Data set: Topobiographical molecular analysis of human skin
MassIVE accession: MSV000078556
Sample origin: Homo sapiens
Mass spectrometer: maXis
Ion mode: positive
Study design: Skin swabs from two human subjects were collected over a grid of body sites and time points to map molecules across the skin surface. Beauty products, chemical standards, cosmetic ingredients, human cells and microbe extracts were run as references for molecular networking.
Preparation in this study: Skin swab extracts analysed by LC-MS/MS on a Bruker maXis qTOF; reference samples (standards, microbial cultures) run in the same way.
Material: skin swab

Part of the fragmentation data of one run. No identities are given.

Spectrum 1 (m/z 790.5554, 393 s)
#	m/z	norm. int.
1	117.089	19
2	131.071	19
3	133.086	18
4	159.117	19
5	162.116	18
6	207.174	24
7	212.130	26
8	221.133	57
9	229.084	20
10	231.132	18
11	294.225	20
12	309.178	26
13	317.206	24
14	428.866	19
15	433.928	25
16	591.363	20
17	656.399	21
18	723.367	20
19	771.498	21
20	773.560	100
21	774.570	60
22	775.558	24

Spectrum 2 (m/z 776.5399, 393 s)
#	m/z	norm. int.
1	111.044	22
2	133.083	59
3	143.107	26
4	177.112	32
5	208.926	23
6	221.133	42
7	235.157	28
8	301.268	30
9	309.189	36
10	342.763	23
11	410.023	29
12	428.203	22
13	439.237	23
14	469.091	22
15	485.277	22
16	495.907	27
17	561.273	23
18	602.008	22
19	759.543	100
20	760.549	41
21	773.566	23
22	774.574	31

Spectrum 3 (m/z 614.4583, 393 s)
#	m/z	norm. int.
1	132.070	15
2	141.079	12
3	177.095	28
4	177.107	22
5	196.081	14
6	239.190	13
7	257.815	12
8	265.167	27
9	271.260	31
10	315.289	21
11	316.289	29
12	337.108	19
13	372.221	13
14	415.253	46
15	416.257	15
16	458.201	13
17	465.372	16
18	595.231	15
19	597.454	100
20	598.457	64
21	611.873	13
22	612.458	31

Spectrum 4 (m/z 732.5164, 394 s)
#	m/z	norm. int.
1	133.085	34
2	177.111	36
3	190.123	16
4	199.122	15
5	221.073	15
6	221.136	31
7	227.129	19
8	257.248	31
9	265.161	33
10	272.265	24
11	301.275	19
12	327.075	24
13	353.214	21
14	365.134	39
15	397.242	21
16	475.889	15
17	547.329	17
18	714.379	15
19	715.518	100
20	716.521	39
21	729.543	41
22	730.555	19

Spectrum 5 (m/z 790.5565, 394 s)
#	m/z	norm. int.
1	124.081	16
2	127.071	15
3	127.147	15
4	191.107	16
5	221.136	23
6	222.141	14
7	237.109	16
8	243.148	15
9	245.086	15
10	264.178	15
11	282.169	16
12	291.211	14
13	315.289	21
14	319.199	14
15	337.107	14
16	371.293	16
17	457.256	18
18	483.942	15
19	556.270	18
20	610.285	18
21	773.555	100
22	774.563	32

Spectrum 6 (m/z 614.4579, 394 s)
#	m/z	norm. int.
1	111.044	13
2	113.056	12
3	133.083	19
4	149.058	13
5	177.107	18
6	240.110	13
7	255.204	14
8	265.164	15
9	283.159	20
10	309.203	16
11	315.290	30
12	337.104	29
13	348.173	13
14	391.060	12
15	415.249	24
16	517.364	22
17	582.362	13
18	595.437	16
19	597.455	100
20	598.456	35
21	599.468	18
22	612.458	15

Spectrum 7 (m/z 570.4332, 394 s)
#	m/z	norm. int.
1	133.087	25
2	166.086	7
3	177.112	25
4	178.110	13
5	219.122	7
6	221.133	12
7	265.164	15
8	271.261	9
9	287.248	10
10	306.372	7
11	315.282	21
12	323.171	8
13	365.129	12
14	371.226	29
15	372.228	16
16	375.238	7
17	401.321	8
18	410.200	9
19	553.428	100
20	554.432	56
21	555.433	12
22	568.441	9

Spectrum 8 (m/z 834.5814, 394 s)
#	m/z	norm. int.
1	102.063	34
2	108.081	39
3	117.063	34
4	117.086	34
5	125.095	31
6	133.085	54
7	147.116	39
8	165.070	38
9	177.111	54
10	191.137	32
11	217.132	35
12	219.102	32
13	221.132	35
14	277.103	35
15	315.280	38
16	343.990	34
17	365.131	32
18	502.244	34
19	780.307	34
20	816.619	32
21	817.589	100
22	818.596	51

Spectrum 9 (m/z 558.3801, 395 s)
#	m/z	norm. int.
1	110.058	18
2	133.088	34
3	155.103	21
4	164.073	26
5	221.114	19
6	227.128	34
7	230.153	21
8	261.107	63
9	289.216	21
10	337.268	31
11	365.131	36
12	373.234	21
13	379.170	31
14	421.262	19
15	431.323	19
16	459.282	23
17	459.786	20
18	507.365	34
19	549.886	100
20	550.388	93
21	551.410	51
22	556.374	21

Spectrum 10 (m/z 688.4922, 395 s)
#	m/z	norm. int.
1	133.084	33
2	149.054	13
3	177.113	57
4	200.152	14
5	213.218	18
6	221.136	26
7	223.154	17
8	257.245	43
9	265.169	19
10	271.260	32
11	283.173	20
12	285.838	14
13	309.189	18
14	310.194	22
15	315.286	26
16	359.276	17
17	365.131	16
18	671.490	100
19	672.505	32
20	673.499	15
21	685.514	27
22	686.519	27

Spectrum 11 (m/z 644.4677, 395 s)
#	m/z	norm. int.
1	133.085	31
2	134.089	11
3	149.060	10
4	169.192	12
5	177.111	33
6	205.142	11
7	213.217	11
8	221.139	21
9	257.245	10
10	265.164	21
11	301.274	21
12	315.293	10
13	337.097	11
14	353.216	11
15	365.135	16
16	371.226	11
17	459.274	22
18	460.282	10
19	627.470	100
20	628.473	39
21	629.463	16
22	641.486	13

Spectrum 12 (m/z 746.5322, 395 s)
#	m/z	norm. int.
1	99.077	18
2	108.081	18
3	113.060	18
4	124.079	19
5	166.091	22
6	199.144	18
7	212.131	18
8	221.142	23
9	263.148	18
10	294.235	17
11	309.190	34
12	315.287	19
13	365.126	18
14	393.868	20
15	441.270	26
16	483.377	27
17	547.335	20
18	565.278	18
19	631.317	18
20	729.537	100
21	730.542	41
22	731.531	20

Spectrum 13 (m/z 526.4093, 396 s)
#	m/z	norm. int.
1	92.058	9
2	133.084	18
3	177.111	21
4	178.118	19
5	221.134	41
6	227.128	14
7	233.070	10
8	245.133	12
9	265.161	11
10	271.260	9
11	309.189	16
12	315.287	27
13	327.198	39
14	328.196	9
15	353.224	9
16	365.131	11
17	494.309	9
18	509.403	100
19	510.405	23
20	511.413	9
21	524.167	9
22	524.413	10

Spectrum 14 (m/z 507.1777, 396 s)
#	m/z	norm. int.
1	105.032	100
2	117.087	12
3	124.084	16
4	128.155	12
5	133.083	42
6	155.098	21
7	163.075	34
8	164.075	18
9	169.097	12
10	177.110	64
11	189.968	13
12	207.188	14
13	210.115	12
14	221.136	55
15	243.147	26
16	265.161	19
17	309.185	16
18	320.760	16
19	327.199	20
20	406.744	25
21	457.251	13
22	485.815	13

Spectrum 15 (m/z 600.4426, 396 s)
#	m/z	norm. int.
1	133.037	39
2	161.058	8
3	175.031	6
4	177.049	21
5	213.144	6
6	221.057	19
7	257.153	16
8	261.016	8
9	265.069	10
10	301.167	23
11	302.170	14
12	309.077	10
13	315.178	8
14	365.006	35
15	371.091	10
16	415.104	18
17	495.204	8
18	517.181	8
19	518.187	9
20	583.232	100
21	584.235	27
22	585.238	13

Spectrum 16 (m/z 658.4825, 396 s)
#	m/z	norm. int.
1	105.999	7
2	117.047	11
3	133.038	27
4	177.047	25
5	221.061	10
6	271.159	9
7	309.076	12
8	315.176	13
9	353.092	7
10	365.004	18
11	366.005	11
12	368.958	7
13	381.128	9
14	389.084	7
15	459.118	13
16	460.116	7
17	561.199	29
18	562.197	24
19	563.207	8
20	641.253	100
21	642.258	26
22	643.270	9

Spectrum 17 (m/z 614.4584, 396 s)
#	m/z	norm. int.
1	111.074	6
2	133.035	30
3	149.081	5
4	173.088	9
5	177.046	14
6	232.984	7
7	265.070	8
8	271.163	14
9	309.079	7
10	327.088	9
11	336.984	7
12	337.985	7
13	371.099	11
14	399.206	7
15	415.104	25
16	416.113	7
17	517.182	6
18	554.234	7
19	597.245	100
20	598.246	45
21	599.241	10
22	612.247	7

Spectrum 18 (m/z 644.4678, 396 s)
#	m/z	norm. int.
1	104.995	20
2	133.038	50
3	135.064	21
4	148.999	26
5	177.045	69
6	178.030	55
7	265.071	40
8	301.054	21
9	301.167	22
10	302.064	23
11	309.081	43
12	316.194	21
13	365.012	26
14	371.101	24
15	429.215	23
16	430.219	24
17	459.116	37
18	561.193	40
19	562.201	39
20	627.247	52
21	628.239	100
22	642.275	27

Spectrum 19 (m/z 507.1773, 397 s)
#	m/z	norm. int.
1	82.040	24
2	104.995	52
3	106.001	27
4	117.050	31
5	121.001	25
6	124.032	24
7	133.036	100
8	134.040	38
9	163.015	54
10	177.048	92
11	183.160	30
12	184.151	26
13	199.054	29
14	208.063	24
15	210.038	23
16	221.061	44
17	283.082	25
18	320.934	24
19	327.086	35
20	353.081	39
21	377.087	29
22	483.101	26

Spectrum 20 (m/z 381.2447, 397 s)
#	m/z	norm. int.
1	128.937	86
2	130.032	86
3	131.061	79
4	133.036	96
5	162.965	71
6	163.016	89
7	195.049	100
8	209.013	71
9	211.905	68
10	227.022	64
11	242.968	68
12	250.990	68
13	257.156	71
14	262.919	68
15	265.919	96
16	270.977	75
17	287.042	71
18	294.977	86
19	295.188	75
20	297.008	68
21	343.102	68
22	345.096	86

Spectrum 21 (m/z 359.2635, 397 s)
#	m/z	norm. int.
1	99.004	3
2	101.022	3
3	104.996	27
4	105.998	4
5	111.002	9
6	129.007	24
7	141.117	4
8	142.114	4
9	147.012	4
10	162.969	3
11	163.016	100
12	164.019	6
13	164.048	3
14	201.039	20
15	202.042	5
16	215.052	3
17	241.137	3
18	269.115	6
19	313.094	3
20	321.004	4
21	341.145	23
22	342.141	3

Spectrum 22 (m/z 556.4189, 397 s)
#	m/z	norm. int.
1	128.962	4
2	132.990	25
3	161.002	5
4	162.958	5
5	176.985	21
6	200.967	26
7	220.979	5
8	227.971	6
9	257.063	17
10	260.922	4
11	264.974	6
12	272.976	12
13	301.060	12
14	327.952	9
15	370.961	21
16	371.967	9
17	400.930	7
18	447.916	10
19	472.936	8
20	539.030	100
21	540.034	33
22	541.035	7

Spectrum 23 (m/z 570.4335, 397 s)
#	m/z	norm. int.
1	110.965	10
2	132.990	26
3	176.964	6
4	176.985	8
5	220.980	11
6	227.074	5
7	228.978	8
8	264.973	9
9	271.065	11
10	308.967	5
11	315.060	11
12	370.963	40
13	371.970	12
14	376.953	5
15	377.925	6
16	400.936	5
17	509.033	5
18	553.036	100
19	554.040	35
20	555.040	6
21	567.883	12
22	568.377	10

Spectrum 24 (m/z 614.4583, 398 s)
#	m/z	norm. int.
1	123.993	8
2	132.990	24
3	141.068	7
4	176.986	14
5	177.989	7
6	178.997	10
7	200.964	10
8	220.979	8
9	231.028	11
10	251.970	7
11	264.975	11
12	271.074	8
13	297.033	7
14	308.978	10
15	315.062	11
16	336.860	10
17	376.938	7
18	414.954	43
19	571.077	8
20	597.033	100
21	598.035	40
22	599.030	7

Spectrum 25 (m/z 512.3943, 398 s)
#	m/z	norm. int.
1	88.996	4
2	132.990	31
3	133.993	4
4	176.985	17
5	213.067	10
6	220.979	17
7	242.975	5
8	257.062	34
9	258.065	6
10	264.970	5
11	301.055	21
12	308.970	5
13	326.967	27
14	327.970	10
15	405.964	5
16	414.464	9
17	451.043	5
18	495.035	100
19	496.039	38
20	497.042	11
21	505.503	7
22	509.040	6

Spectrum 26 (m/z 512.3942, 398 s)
#	m/z	norm. int.
1	117.047	5
2	133.038	27
3	175.033	4
4	177.048	30
5	195.051	5
6	199.055	5
7	221.059	11
8	257.154	18
9	265.069	5
10	301.165	12
11	302.166	5
12	309.080	4
13	327.084	20
14	328.092	7
15	406.105	6
16	407.192	7
17	451.202	4
18	495.212	100
19	496.213	30
20	497.219	8
21	509.229	9
22	510.244	4

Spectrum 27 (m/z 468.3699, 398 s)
#	m/z	norm. int.
1	127.102	3
2	133.037	27
3	134.037	3
4	177.047	17
5	178.048	3
6	195.051	3
7	213.142	8
8	221.057	6
9	239.064	7
10	243.067	3
11	257.155	17
12	265.068	5
13	283.073	26
14	284.079	8
15	301.164	6
16	302.164	2
17	315.177	3
18	362.094	6
19	407.193	3
20	451.201	100
21	452.203	21
22	453.211	4

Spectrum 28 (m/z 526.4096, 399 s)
#	m/z	norm. int.
1	113.090	5
2	133.037	16
3	177.048	13
4	221.058	9
5	222.060	7
6	227.149	5
7	243.058	4
8	265.073	11
9	271.163	5
10	283.072	6
11	309.086	5
12	315.178	8
13	316.178	5
14	327.082	45
15	328.088	9
16	365.002	5
17	365.994	4
18	381.123	5
19	465.213	5
20	509.221	100
21	510.225	31
22	511.227	6

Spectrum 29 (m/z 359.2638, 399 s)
#	m/z	norm. int.
1	101.022	12
2	104.995	27
3	111.004	22
4	127.099	4
5	129.008	66
6	141.110	11
7	147.013	8
8	163.016	100
9	164.020	7
10	197.046	4
11	201.039	35
12	208.066	4
13	215.052	17
14	216.053	4
15	255.100	11
16	269.114	18
17	270.113	5
18	307.074	3
19	320.995	5
20	341.145	40
21	342.150	8
22	343.151	4

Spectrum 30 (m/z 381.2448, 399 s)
#	m/z	norm. int.
1	94.038	11
2	97.028	10
3	133.035	35
4	157.034	11
5	174.955	10
6	177.023	10
7	177.047	21
8	178.054	12
9	195.052	91
10	213.147	11
11	227.020	21
12	230.093	11
13	257.146	16
14	265.044	10
15	275.056	10
16	320.995	11
17	323.068	10
18	341.153	10
19	343.153	14
20	363.182	100
21	364.182	48
22	365.179	16

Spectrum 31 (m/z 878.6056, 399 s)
#	m/z	norm. int.
1	89.033	35
2	108.045	32
3	115.035	42
4	117.022	32
5	117.045	57
6	133.038	60
7	175.029	47
8	190.054	32
9	204.020	32
10	221.058	44
11	265.066	31
12	272.166	34
13	295.086	44
14	353.090	31
15	400.140	35
16	527.072	31
17	529.146	45
18	545.067	34
19	649.786	35
20	861.306	100
21	861.492	56
22	876.171	36

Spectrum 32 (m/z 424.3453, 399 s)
#	m/z	norm. int.
1	133.084	29
2	134.086	2
3	151.096	5
4	155.098	2
5	169.194	3
6	177.110	14
7	195.123	2
8	213.220	8
9	221.136	4
10	239.148	32
11	240.148	5
12	257.247	9
13	301.271	6
14	302.272	2
15	318.687	3
16	363.306	4
17	377.322	3
18	407.334	100
19	408.337	27
20	409.340	7
21	410.343	2

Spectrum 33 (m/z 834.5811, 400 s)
#	m/z	norm. int.
1	115.075	12
2	133.082	29
3	134.086	11
4	161.115	13
5	184.068	11
6	219.126	12
7	221.140	20
8	232.127	11
9	239.137	11
10	271.251	18
11	309.194	12
12	315.284	20
13	341.270	14
14	397.242	12
15	423.047	12
16	635.373	13
17	636.774	11
18	729.530	14
19	737.497	44
20	738.495	14
21	817.582	100
22	818.589	42

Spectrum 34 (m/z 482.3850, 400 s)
#	m/z	norm. int.
1	117.089	3
2	126.024	3
3	127.147	4
4	133.083	14
5	161.112	4
6	177.112	13
7	178.092	3
8	178.113	4
9	183.206	11
10	199.121	3
11	221.132	5
12	227.236	3
13	265.165	4
14	271.260	4
15	272.266	5
16	283.174	47
17	284.179	10
18	315.290	5
19	385.122	3
20	465.375	100
21	466.379	29
22	467.379	4

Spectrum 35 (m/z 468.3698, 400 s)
#	m/z	norm. int.
1	111.084	8
2	133.084	25
3	151.095	9
4	169.196	8
5	177.111	30
6	210.109	8
7	221.136	35
8	239.150	12
9	243.163	8
10	257.248	11
11	283.173	40
12	302.278	12
13	315.289	8
14	323.150	10
15	362.218	20
16	381.253	11
17	383.217	9
18	435.317	12
19	451.360	100
20	452.365	20
21	453.357	15
22	466.407	11

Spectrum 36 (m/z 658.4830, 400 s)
#	m/z	norm. int.
1	117.087	11
2	133.083	25
3	163.048	8
4	177.110	21
5	178.998	10
6	221.134	18
7	265.162	16
8	271.260	12
9	297.236	20
10	327.924	9
11	341.265	27
12	342.269	15
13	345.201	22
14	365.141	13
15	381.260	61
16	382.260	23
17	415.250	11
18	459.278	23
19	639.415	9
20	641.480	100
21	642.485	47
22	643.485	9

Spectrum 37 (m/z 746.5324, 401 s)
#	m/z	norm. int.
1	89.059	13
2	133.084	20
3	177.109	18
4	183.209	19
5	221.137	12
6	222.145	7
7	227.233	6
8	265.163	15
9	271.257	7
10	309.185	7
11	315.285	17
12	353.220	7
13	359.307	10
14	381.255	9
15	441.266	7
16	504.966	6
17	547.333	18
18	649.449	8
19	729.534	100
20	730.540	32
21	731.543	15
22	732.524	9

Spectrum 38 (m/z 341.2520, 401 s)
#	m/z	norm. int.
1	91.053	8
2	105.032	25
3	105.068	13
4	118.076	9
5	121.096	5
6	129.051	5
7	131.087	5
8	145.119	6
9	146.070	15
10	161.094	67
11	162.098	13
12	163.074	89
13	163.103	6
14	164.075	8
15	190.095	6
16	205.120	100
17	206.122	21
18	250.135	5
19	287.151	5
20	323.224	14
21	324.219	8
22	339.221	5

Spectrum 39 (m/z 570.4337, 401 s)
#	m/z	norm. int.
1	89.055	5
2	133.084	25
3	134.086	5
4	177.112	11
5	178.110	6
6	183.212	5
7	221.136	12
8	227.231	6
9	265.175	4
10	271.261	8
11	275.078	5
12	309.197	6
13	315.286	9
14	327.203	9
15	371.226	28
16	372.231	6
17	373.234	5
18	447.376	5
19	509.400	8
20	553.428	100
21	554.432	38
22	555.429	8

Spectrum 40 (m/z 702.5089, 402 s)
#	m/z	norm. int.
1	133.083	26
2	163.073	7
3	177.112	19
4	183.206	6
5	221.137	4
6	227.239	9
7	271.261	11
8	309.185	7
9	315.288	9
10	345.202	17
11	353.218	9
12	359.316	5
13	397.242	5
14	441.254	5
15	459.278	5
16	485.294	5
17	503.303	18
18	504.301	7
19	577.294	5
20	685.509	100
21	686.511	48
22	687.509	8

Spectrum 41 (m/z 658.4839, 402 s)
#	m/z	norm. int.
1	105.032	6
2	133.083	13
3	161.113	3
4	177.109	10
5	183.208	5
6	221.136	5
7	227.236	4
8	265.162	7
9	271.259	7
10	309.186	10
11	315.289	6
12	355.278	6
13	371.230	4
14	377.189	4
15	378.196	3
16	419.313	4
17	459.277	16
18	460.275	7
19	597.455	5
20	641.481	100
21	642.485	19
22	643.483	8

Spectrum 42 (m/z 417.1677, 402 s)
#	m/z	norm. int.
1	101.061	14
2	102.059	13
3	105.032	78
4	111.043	18
5	128.081	12
6	147.032	15
7	166.997	13
8	177.088	75
9	201.110	27
10	203.024	13
11	239.054	30
12	242.082	18
13	257.067	100
14	258.083	13
15	275.077	88
16	289.039	13
17	293.090	13
18	299.734	13
19	318.188	26
20	361.095	22
21	379.100	13
22	385.115	24

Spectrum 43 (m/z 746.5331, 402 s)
#	m/z	norm. int.
1	117.069	10
2	130.076	10
3	131.068	9
4	177.087	13
5	177.111	22
6	221.134	9
7	271.261	14
8	272.263	9
9	282.189	9
10	309.189	13
11	315.287	16
12	403.878	10
13	427.169	10
14	427.667	14
15	485.294	9
16	544.627	10
17	547.330	21
18	581.852	9
19	685.520	10
20	729.533	100
21	730.534	44
22	731.541	17

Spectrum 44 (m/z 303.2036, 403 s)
#	m/z	norm. int.
1	88.990	7
2	98.971	3
3	116.974	4
4	134.981	2
5	145.033	100
6	146.035	11
7	155.012	2
8	173.018	3
9	201.075	12
10	219.079	3

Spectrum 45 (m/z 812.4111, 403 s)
#	m/z	norm. int.
1	101.022	11
2	104.995	28
3	111.004	34
4	129.007	16
5	177.026	100
6	178.028	13
7	183.034	12
8	201.039	44
9	255.067	10
10	273.071	50
11	377.061	41
12	378.063	11
13	395.061	12
14	401.072	38
15	417.030	10
16	473.105	25
17	577.095	20
18	578.093	12
19	601.107	36
20	777.130	19
21	778.130	14
22	795.132	24

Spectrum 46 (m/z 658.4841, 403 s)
#	m/z	norm. int.
1	104.994	14
2	133.037	25
3	163.017	13
4	177.029	6
5	177.048	18
6	183.145	8
7	221.060	9
8	265.069	11
9	271.164	11
10	303.103	7
11	309.074	7
12	315.176	7
13	343.030	6
14	353.091	6
15	355.153	20
16	415.103	8
17	459.112	18
18	460.116	13
19	491.228	6
20	641.254	100
21	642.257	46
22	643.261	11

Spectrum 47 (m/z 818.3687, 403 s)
#	m/z	norm. int.
1	104.996	48
2	111.002	34
3	122.997	29
4	129.009	27
5	133.035	21
6	177.026	100
7	201.040	47
8	255.070	24
9	315.173	19
10	423.038	27
11	441.048	52
12	477.068	19
13	495.078	41
14	496.084	22
15	545.042	47
16	546.038	20
17	599.055	23
18	603.109	23
19	641.085	20
20	642.094	19
21	695.112	29
22	745.080	27

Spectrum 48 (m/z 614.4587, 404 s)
#	m/z	norm. int.
1	111.075	4
2	117.047	4
3	133.036	17
4	177.047	12
5	221.058	7
6	265.066	8
7	271.165	10
8	309.079	5
9	315.176	14
10	316.177	3
11	325.086	5
12	353.086	4
13	371.093	4
14	372.100	4
15	397.100	3
16	415.104	26
17	416.109	4
18	553.226	6
19	597.244	100
20	598.245	30
21	599.248	9
22	600.246	3

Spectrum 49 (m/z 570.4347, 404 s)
#	m/z	norm. int.
1	133.036	10
2	177.048	12
3	183.142	4
4	221.059	12
5	265.065	5
6	271.163	7
7	283.074	4
8	315.177	7
9	316.175	3
10	327.085	2
11	353.088	3
12	371.093	34
13	372.096	6
14	421.204	2
15	465.208	2
16	509.223	2
17	553.232	100
18	554.237	22
19	555.237	7

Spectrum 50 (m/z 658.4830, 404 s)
#	m/z	norm. int.
1	104.993	8
2	121.060	4
3	133.036	21
4	163.016	9
5	177.047	15
6	183.141	6
7	221.059	11
8	265.068	7
9	271.165	6
10	309.077	8
11	315.171	9
12	343.028	6
13	353.083	9
14	355.149	5
15	371.090	5
16	381.121	5
17	441.101	5
18	459.115	20
19	597.242	7
20	641.254	100
21	642.258	33
22	643.258	10

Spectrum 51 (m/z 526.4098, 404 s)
#	m/z	norm. int.
1	133.036	12
2	177.047	12
3	183.143	6
4	184.148	4
5	221.058	10
6	227.152	2
7	239.062	2
8	265.068	4
9	271.165	4
10	309.081	3
11	315.174	13
12	316.177	3
13	327.083	58
14	328.088	9
15	329.086	2
16	509.222	100
17	510.225	27
18	511.225	5

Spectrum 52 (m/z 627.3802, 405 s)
#	m/z	norm. int.
1	102.029	11
2	125.046	10
3	133.044	10
4	144.967	10
5	165.098	9
6	195.035	10
7	199.051	10
8	207.023	9
9	267.068	16
10	294.724	12
11	304.121	9
12	313.106	10
13	325.081	100
14	326.080	37
15	329.137	9
16	336.981	15
17	371.104	9
18	471.666	10
19	597.112	10
20	609.131	9
21	624.222	10
22	625.249	11

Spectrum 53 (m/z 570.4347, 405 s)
#	m/z	norm. int.
1	127.148	3
2	133.084	17
3	177.110	14
4	178.112	4
5	183.209	5
6	221.138	10
7	265.163	6
8	271.262	6
9	272.268	3
10	283.172	3
11	309.190	4
12	315.287	6
13	327.199	3
14	353.214	3
15	371.226	33
16	372.228	8
17	509.398	3
18	553.429	100
19	554.431	35
20	555.441	7
21	556.435	3
22	567.342	3

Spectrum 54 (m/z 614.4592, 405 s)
#	m/z	norm. int.
1	133.084	18
2	177.089	7
3	177.109	16
4	178.116	4
5	183.209	9
6	221.136	7
7	227.236	5
8	265.164	6
9	271.259	6
10	272.264	4
11	273.276	5
12	315.286	10
13	353.216	7
14	377.194	5
15	397.241	4
16	415.251	49
17	416.258	12
18	509.398	4
19	597.456	100
20	598.459	50
21	599.462	11
22	600.460	5

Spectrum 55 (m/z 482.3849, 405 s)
#	m/z	norm. int.
1	133.085	13
2	177.109	13
3	178.113	2
4	183.209	3
5	195.120	4
6	221.136	2
7	239.147	3
8	265.163	4
9	271.262	4
10	283.173	64
11	284.177	10
12	315.289	4
13	421.349	2
14	465.377	100
15	466.378	27
16	467.381	5

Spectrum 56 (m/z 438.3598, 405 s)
#	m/z	norm. int.
1	105.031	2
2	127.146	3
3	133.085	29
4	141.163	2
5	177.109	13
6	183.210	3
7	195.122	6
8	199.127	2
9	221.133	3
10	222.135	2
11	227.103	3
12	227.235	3
13	239.148	100
14	240.151	6
15	241.152	2
16	271.259	6
17	315.289	2
18	377.319	3
19	421.350	74
20	422.355	17
21	423.353	5

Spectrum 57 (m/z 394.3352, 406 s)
#	m/z	norm. int.
1	89.057	2
2	107.069	4
3	121.026	2
4	127.148	2
5	133.085	21
6	134.088	3
7	141.164	2
8	151.093	5
9	155.088	2
10	177.114	5
11	178.108	2
12	183.207	3
13	195.122	100
14	196.125	8
15	197.126	3
16	225.070	2
17	296.189	2
18	347.217	2
19	377.325	50
20	378.325	14

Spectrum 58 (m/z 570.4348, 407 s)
#	m/z	norm. int.
1	105.035	3
2	133.084	18
3	177.089	8
4	177.112	12
5	183.210	5
6	221.136	10
7	265.160	7
8	271.261	6
9	309.190	8
10	315.284	10
11	318.709	4
12	353.209	6
13	371.224	27
14	372.232	3
15	373.229	4
16	377.191	4
17	465.378	3
18	509.405	4
19	535.415	4
20	553.430	100
21	554.433	28
22	555.434	5

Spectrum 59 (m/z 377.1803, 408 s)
#	m/z	norm. int.
1	105.032	39
2	106.035	3
3	111.043	10
4	123.044	3
5	129.054	4
6	133.084	7
7	165.089	3
8	177.089	100
9	178.093	12
10	183.100	14
11	195.120	17
12	196.127	2
13	197.123	2
14	201.110	4
15	255.159	10
16	256.162	4

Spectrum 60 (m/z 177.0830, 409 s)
#	m/z	norm. int.
1	95.081	3
2	105.007	3
3	105.033	100
4	106.036	6
5	123.043	26
6	124.046	6
7	141.055	3
